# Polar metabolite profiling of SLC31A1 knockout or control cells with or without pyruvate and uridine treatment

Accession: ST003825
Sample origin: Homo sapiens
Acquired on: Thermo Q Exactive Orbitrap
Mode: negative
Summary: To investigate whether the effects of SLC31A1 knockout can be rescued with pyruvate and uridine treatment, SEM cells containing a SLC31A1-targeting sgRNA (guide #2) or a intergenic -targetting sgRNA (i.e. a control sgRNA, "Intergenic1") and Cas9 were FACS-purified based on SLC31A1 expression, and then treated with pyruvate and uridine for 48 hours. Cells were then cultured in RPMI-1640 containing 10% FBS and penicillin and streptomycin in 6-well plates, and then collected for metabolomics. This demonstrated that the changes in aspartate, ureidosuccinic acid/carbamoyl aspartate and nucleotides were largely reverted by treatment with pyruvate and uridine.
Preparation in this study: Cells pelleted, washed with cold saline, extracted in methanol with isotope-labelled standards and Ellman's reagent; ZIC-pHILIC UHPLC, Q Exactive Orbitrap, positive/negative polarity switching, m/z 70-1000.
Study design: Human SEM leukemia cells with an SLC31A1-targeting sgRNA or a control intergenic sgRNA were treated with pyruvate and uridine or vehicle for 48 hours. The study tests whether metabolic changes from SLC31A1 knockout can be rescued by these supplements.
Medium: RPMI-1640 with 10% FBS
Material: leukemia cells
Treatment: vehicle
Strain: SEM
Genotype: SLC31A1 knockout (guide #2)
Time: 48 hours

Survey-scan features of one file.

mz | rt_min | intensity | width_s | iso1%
688.769 | 18.15 | 1.1e5 | 5 | -
140.934 | 18.15 | 7.8e4 | 6 | -
668.765 | 18.17 | 2.4e5 | 10 | -
523.810 | 18.17 | 9.1e4 | 13 | -
408.855 | 18.18 | 1.7e6 | 9 | 7
355.873 | 18.18 | 1.5e6 | 10 | 9
375.869 | 18.18 | 1.2e6 | 10 | 10
628.773 | 18.18 | 1.1e6 | 10 | 10
562.800 | 18.18 | 9.0e5 | 12 | 10
840.706 | 18.18 | 7.1e5 | 12 | 10
734.738 | 18.18 | 6.3e5 | 10 | 15
620.786 | 18.18 | 3.8e5 | 12 | -
640.782 | 18.18 | 3.4e5 | 10 | -
648.769 | 18.18 | 2.2e5 | 7 | -
779.736 | 18.18 | 2.2e5 | 10 | -
342.883 | 18.18 | 2.1e5 | 21 | -
432.874 | 18.18 | 1.9e5 | 11 | -
356.375 | 18.18 | 1.5e5 | 9 | -
681.758 | 18.18 | 1.4e5 | 10 | 40
376.372 | 18.18 | 1.3e5 | 10 | -
498.845 | 18.18 | 1.2e5 | 12 | -
924.684 | 18.18 | 1.1e5 | 6 | -
774.733 | 18.18 | 8.6e4 | 7 | -
236.998 | 18.18 | 8.0e4 | 7 | -
481.830 | 18.18 | 7.8e4 | 12 | -
587.799 | 18.20 | 2.2e5 | 12 | -
522.806 | 18.20 | 1.5e6 | 13 | -
418.840 | 18.20 | 2.9e5 | 12 | -
701.753 | 18.20 | 1.7e5 | 10 | -
500.824 | 18.20 | 1.7e5 | 9 | -
469.824 | 18.20 | 1.5e5 | 10 | -
689.744 | 18.20 | 1.1e5 | 10 | -
860.701 | 18.20 | 1.1e5 | 7 | -
807.718 | 18.20 | 1.1e5 | 6 | -
575.789 | 18.22 | 1.6e5 | 7 | -
415.858 | 18.22 | 1.1e5 | 12 | -
595.786 | 18.22 | 1.1e5 | 9 | 34
288.896 | 18.23 | 2.0e5 | 10 | -
457.838 | 18.23 | 1.4e5 | 14 | -
538.838 | 18.23 | 8.0e4 | 15 | -
787.721 | 18.23 | 7.7e4 | 7 | -
656.756 | 18.24 | 1.3e5 | 9 | -
524.805 | 18.24 | 1.2e5 | 12 | -
284.898 | 18.25 | 6.5e5 | 15 | -
644.747 | 18.25 | 4.8e5 | 12 | 13
363.860 | 18.25 | 4.6e5 | 11 | 18
383.856 | 18.25 | 3.4e5 | 10 | 23
856.679 | 18.25 | 2.7e5 | 12 | -
392.881 | 18.25 | 2.2e5 | 13 | -
302.891 | 18.25 | 2.0e5 | 24 | -
309.894 | 18.25 | 1.8e5 | 15 | -
962.645 | 18.25 | 1.3e5 | 10 | -
325.925 | 18.25 | 1.3e5 | 13 | -
603.773 | 18.25 | 1.2e5 | 7 | 41
477.811 | 18.25 | 1.1e5 | 11 | 21
293.899 | 18.25 | 9.4e4 | 15 | -
709.739 | 18.25 | 8.9e4 | 7 | -
359.871 | 18.25 | 7.6e4 | 9 | -
578.774 | 18.27 | 4.0e5 | 13 | -
286.916 | 18.27 | 3.6e5 | 19 | -
326.909 | 18.27 | 2.7e5 | 15 | -
636.760 | 18.27 | 1.5e5 | 6 | 40
180.932 | 18.27 | 4.0e5 | 26 | -
750.714 | 18.27 | 2.9e5 | 10 | -
269.901 | 18.27 | 1.9e5 | 22 | -
391.842 | 18.27 | 1.5e5 | 14 | -
684.742 | 18.27 | 1.2e5 | 12 | -
758.701 | 18.27 | 1.1e5 | 7 | -
583.776 | 18.27 | 1.1e5 | 10 | -
272.901 | 18.27 | 1.1e5 | 18 | -
697.730 | 18.27 | 9.9e4 | 6 | 37
978.618 | 18.27 | 9.3e4 | 9 | -
611.762 | 18.27 | 8.9e4 | 12 | 50
700.715 | 18.27 | 8.8e4 | 12 | -
203.929 | 18.27 | 8.8e4 | 21 | -
432.816 | 18.29 | 1.6e6 | 18 | -
516.798 | 18.29 | 9.3e4 | 13 | -
95.986 | 18.30 | 1.6e6 | 12 | -
472.809 | 18.30 | 9.3e5 | 16 | 7
538.780 | 18.30 | 6.7e5 | 14 | 6
206.912 | 18.30 | 6.7e5 | 29 | -
424.829 | 18.30 | 3.3e5 | 14 | 21
285.932 | 18.30 | 3.0e5 | 18 | -
371.847 | 18.30 | 2.1e5 | 13 | -
766.688 | 18.30 | 1.9e5 | 15 | 18
872.653 | 18.30 | 1.6e5 | 15 | -
705.718 | 18.30 | 8.6e4 | 12 | -
591.763 | 18.30 | 7.6e4 | 11 | 35
664.743 | 18.32 | 8.0e4 | 10 | 42
220.945 | 18.32 | 3.1e5 | 26 | -
594.748 | 18.32 | 2.1e5 | 21 | -
206.917 | 18.32 | 1.3e5 | 26 | -
219.961 | 18.32 | 1.2e5 | 24 | -
433.818 | 18.32 | 1.1e5 | 20 | -
485.798 | 18.34 | 8.8e4 | 15 | -
672.730 | 18.34 | 7.9e4 | 12 | -
161.958 | 18.35 | 4.0e5 | 29 | -
140.940 | 18.35 | 3.0e5 | 29 | -
434.814 | 18.35 | 2.5e5 | 17 | -
660.721 | 18.35 | 2.5e5 | 27 | 31
205.917 | 18.35 | 2.4e5 | 24 | -
200.942 | 18.35 | 1.5e5 | 30 | -
379.834 | 18.35 | 8.0e4 | 21 | 41
994.591 | 18.35 | 7.7e4 | 33 | -
300.873 | 18.35 | 7.7e4 | 20 | -
488.782 | 18.37 | 5.0e5 | 20 | -
554.756 | 18.37 | 3.6e5 | 21 | 9
180.952 | 18.37 | 2.1e5 | 30 | -
450.788 | 18.37 | 1.9e5 | 19 | -
304.870 | 18.37 | 1.3e5 | 18 | -
782.662 | 18.37 | 1.2e5 | 26 | -
652.734 | 18.37 | 1.0e5 | 14 | -
532.772 | 18.37 | 8.9e4 | 17 | -
162.948 | 18.37 | 8.3e4 | 26 | -
285.875 | 18.37 | 8.0e4 | 21 | -
382.818 | 18.40 | 7.9e5 | 19 | -
448.790 | 18.40 | 7.7e5 | 21 | -
194.908 | 18.40 | 5.0e5 | 21 | -
676.697 | 18.40 | 1.5e5 | 19 | -
610.724 | 18.40 | 1.1e5 | 20 | -
888.627 | 18.40 | 1.1e5 | 30 | -
490.780 | 18.40 | 9.1e4 | 21 | -
139.976 | 18.43 | 1.4e6 | 26 | -
72.970 | 18.43 | 1.0e6 | 27 | -
262.878 | 18.43 | 4.6e5 | 22 | -
198.905 | 18.43 | 4.5e5 | 23 | -
278.852 | 18.43 | 1.6e5 | 17 | -
156.952 | 18.43 | 1.1e5 | 26 | -
320.844 | 18.43 | 7.8e4 | 17 | -
342.826 | 18.44 | 8.5e5 | 18 | -
236.861 | 18.44 | 6.1e5 | 17 | -
358.800 | 18.44 | 1.8e5 | 15 | -
440.803 | 18.44 | 1.2e5 | 24 | -
160.950 | 18.45 | 1.1e6 | 29 | 3
276.854 | 18.45 | 7.3e5 | 17 | -
222.885 | 18.45 | 6.2e5 | 22 | -
154.916 | 18.45 | 3.3e5 | 23 | -
464.764 | 18.45 | 2.3e5 | 17 | -
570.729 | 18.45 | 2.1e5 | 18 | -
344.824 | 18.45 | 1.9e5 | 18 | -
119.002 | 18.45 | 1.8e5 | 27 | -
384.817 | 18.45 | 1.6e5 | 18 | -
141.974 | 18.45 | 1.2e5 | 29 | -
97.984 | 18.45 | 1.1e5 | 29 | -
200.904 | 18.45 | 8.6e4 | 20 | -
74.968 | 18.45 | 8.5e4 | 26 | -
466.762 | 18.45 | 8.2e4 | 16 | -
668.707 | 18.45 | 7.5e4 | 19 | 52
692.671 | 18.45 | 7.5e4 | 14 | 18
118.958 | 18.48 | 2.6e5 | 27 | -
504.756 | 18.48 | 1.7e5 | 17 | -
238.859 | 18.48 | 1.4e5 | 15 | -
261.883 | 18.48 | 8.8e4 | 21 | -
398.792 | 18.50 | 1.9e5 | 17 | -
493.785 | 18.50 | 9.3e4 | 23 | -
501.772 | 18.50 | 8.6e4 | 3 | -
635.722 | 18.50 | 7.9e4 | 11 | -
798.635 | 18.50 | 7.6e4 | 20 | -
144.976 | 18.65 | 4.4e5 | 29 | -
135.030 | 18.68 | 9.0e5 | 8 | -
257.982 | 18.76 | 7.5e4 | 5 | -
750.715 | 18.78 | 1.3e5 | 34 | -
355.873 | 18.81 | 1.9e5 | 28 | -
856.680 | 18.83 | 1.4e5 | 28 | -
734.738 | 18.83 | 9.2e4 | 26 | -
112.988 | 18.86 | 9.2e4 | 69 | -
840.707 | 18.88 | 9.6e4 | 25 | -
689.744 | 18.91 | 9.0e4 | 23 | -
681.758 | 18.91 | 7.9e4 | 22 | -
440.861 | 18.93 | 2.0e5 | 33 | -
506.832 | 18.93 | 1.3e5 | 27 | -
347.886 | 18.94 | 1.4e5 | 21 | -
375.869 | 18.94 | 1.4e5 | 31 | 17
612.801 | 18.94 | 9.7e4 | 22 | -
628.774 | 18.96 | 1.7e5 | 31 | 18
367.882 | 18.96 | 1.2e5 | 20 | -
257.982 | 19.20 | 3.8e5 | 3 | -
101.024 | 19.20 | 2.5e5 | 93 | -
275.013 | 19.20 | 1.7e5 | 3 | -
362.993 | 19.20 | 1.5e5 | 3 | -
364.991 | 19.20 | 1.3e5 | 3 | 25
111.009 | 19.22 | 4.5e5 | 31 | -
257.982 | 19.33 | 8.7e5 | 3 | 12
306.986 | 19.33 | 5.9e5 | 5 | 12
362.993 | 19.33 | 4.1e5 | 3 | -
275.013 | 19.33 | 3.5e5 | 5 | 15
364.991 | 19.33 | 2.8e5 | 5 | 20
152.989 | 19.33 | 2.1e5 | 6 | -
426.937 | 19.33 | 1.9e5 | 4 | -
333.019 | 19.33 | 1.1e5 | 2 | -
228.013 | 19.33 | 9.7e4 | 3 | -
306.986 | 19.48 | 7.0e5 | 3 | 11
257.981 | 19.48 | 5.1e5 | 3 | -
111.009 | 19.48 | 4.1e5 | 14 | -
275.013 | 19.48 | 3.4e5 | 3 | -
364.991 | 19.48 | 3.0e5 | 3 | 18
362.993 | 19.48 | 2.7e5 | 3 | -
426.938 | 19.48 | 1.9e5 | 5 | -
259.985 | 19.48 | 1.2e5 | 4 | -
228.013 | 19.48 | 7.5e4 | 3 | -
99.009 | 19.59 | 3.9e5 | 8 | -
112.988 | 19.59 | 8.3e4 | 8 | -
111.009 | 19.61 | 4.2e5 | 23 | -
101.024 | 19.61 | 2.4e5 | 6 | -
91.022 | 19.72 | 2.7e5 | 8 | -
99.009 | 19.74 | 3.7e5 | 6 | -
112.988 | 19.80 | 8.3e4 | 6 | -
117.019 | 19.85 | 3.1e5 | 5 | -
257.982 | 19.85 | 9.4e4 | 3 | -
275.013 | 19.85 | 7.8e4 | 3 | -
99.009 | 19.90 | 3.7e5 | 13 | -
105.019 | 19.90 | 3.5e5 | 6 | -
